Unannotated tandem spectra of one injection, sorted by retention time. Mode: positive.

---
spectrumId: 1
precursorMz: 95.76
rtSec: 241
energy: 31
x: [55.31, 67.14, 68.13, 77.34]
intensity: [146, 1000, 167, 31]

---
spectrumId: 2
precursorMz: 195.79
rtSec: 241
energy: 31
x: [89.15, 133.17, 134.14, 135.13, 137.19, 149.18, 150.13, 151.07, 153.18, 154.09, 163.19, 163.98, 167.15, 168.13, 177.04, 178.12, 179.07]
intensity: [28, 33, 52, 52, 30, 39, 101, 43, 24, 52, 341, 1000, 38, 22, 150, 112, 32]

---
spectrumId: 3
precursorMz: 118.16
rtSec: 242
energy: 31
x: [72.11, 100.08]
intensity: [1000, 25]

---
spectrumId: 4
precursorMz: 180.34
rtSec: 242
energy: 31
x: [132.28, 133.18, 134.13, 135.10, 149.00, 152.15, 161.02, 162.06, 163.07]
intensity: [55, 601, 1000, 187, 23, 30, 33, 66, 135]

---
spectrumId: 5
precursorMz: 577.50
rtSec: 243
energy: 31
x: [177.05, 199.09, 207.61, 221.15, 228.87, 229.59, 243.13, 250.96, 251.58, 265.05, 273.58, 294.55, 295.44, 309.06, 316.90, 317.59, 327.14, 339.33, 353.13, 361.66, 383.44, 397.08, 405.62, 427.68, 441.28, 449.78, 471.88, 493.69, 502.75, 515.52, 516.18, 524.74, 525.38, 537.92, 546.94, 560.29]
intensity: [80, 29, 44, 168, 29, 149, 88, 38, 139, 84, 221, 33, 179, 70, 39, 59, 24, 70, 50, 33, 35, 34, 34, 35, 33, 26, 50, 35, 31, 64, 50, 185, 34, 45, 196, 1000]

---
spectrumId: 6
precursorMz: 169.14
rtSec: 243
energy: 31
x: [107.18, 109.21, 123.23, 136.99, 141.11, 150.14, 151.11, 152.07]
intensity: [31, 23, 77, 197, 142, 874, 1000, 21]

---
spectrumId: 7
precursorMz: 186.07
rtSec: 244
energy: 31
x: [83.08, 88.13, 107.24, 109.07, 110.17, 111.08, 123.14, 125.08, 126.13, 127.01, 129.07, 138.23, 139.17, 140.13, 141.14, 142.04, 143.14, 144.28, 149.09, 150.24, 151.08, 153.00, 153.99, 155.04, 157.12, 158.17, 159.14, 167.05, 168.24, 169.02, 170.06]
intensity: [50, 120, 24, 51, 532, 66, 161, 49, 51, 29, 33, 33, 121, 82, 71, 32, 47, 31, 65, 23, 97, 125, 63, 38, 166, 41, 23, 1000, 368, 651, 25]

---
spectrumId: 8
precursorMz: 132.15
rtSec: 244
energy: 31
x: [86.10]
intensity: [1000]

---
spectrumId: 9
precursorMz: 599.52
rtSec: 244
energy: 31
x: [177.14, 199.28, 207.50, 221.09, 229.62, 243.10, 251.60, 265.01, 272.56, 273.56, 282.28, 295.51, 309.13, 317.33, 327.31, 339.01, 339.79, 344.21, 353.05, 361.63, 383.33, 397.19, 405.30, 427.69, 449.54, 471.61, 493.68, 515.34, 525.06, 537.86, 546.81, 559.92, 568.69, 569.34, 582.18, 582.80]
intensity: [62, 80, 82, 216, 262, 103, 245, 109, 37, 250, 35, 280, 74, 148, 34, 44, 36, 32, 62, 61, 53, 61, 36, 49, 56, 44, 54, 52, 35, 115, 251, 67, 231, 83, 1000, 268]

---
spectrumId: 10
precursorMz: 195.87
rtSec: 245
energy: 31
x: [134.15, 135.12, 137.20, 139.21, 149.08, 150.07, 151.17, 152.11, 154.16, 163.21, 164.01, 167.12, 168.15, 177.10, 178.06, 179.11, 181.85]
intensity: [50, 48, 27, 20, 23, 37, 167, 37, 21, 204, 1000, 45, 31, 81, 88, 28, 21]

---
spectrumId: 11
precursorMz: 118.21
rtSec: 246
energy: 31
x: [72.10, 91.18, 100.05]
intensity: [1000, 59, 28]

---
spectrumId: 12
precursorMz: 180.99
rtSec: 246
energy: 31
x: [133.07, 134.12, 135.10, 148.97, 152.11, 153.05, 161.01, 162.05, 163.10]
intensity: [591, 1000, 188, 247, 21, 23, 22, 47, 117]

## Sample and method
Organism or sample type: Rattus norvegicus
MS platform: Thermo Q Exactive Orbitrap
Material: brain tissue
Method: positive mode, reversed phase C18-PFP
Sample: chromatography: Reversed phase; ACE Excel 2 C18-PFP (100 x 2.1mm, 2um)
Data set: Cocaine administration and withdrawal
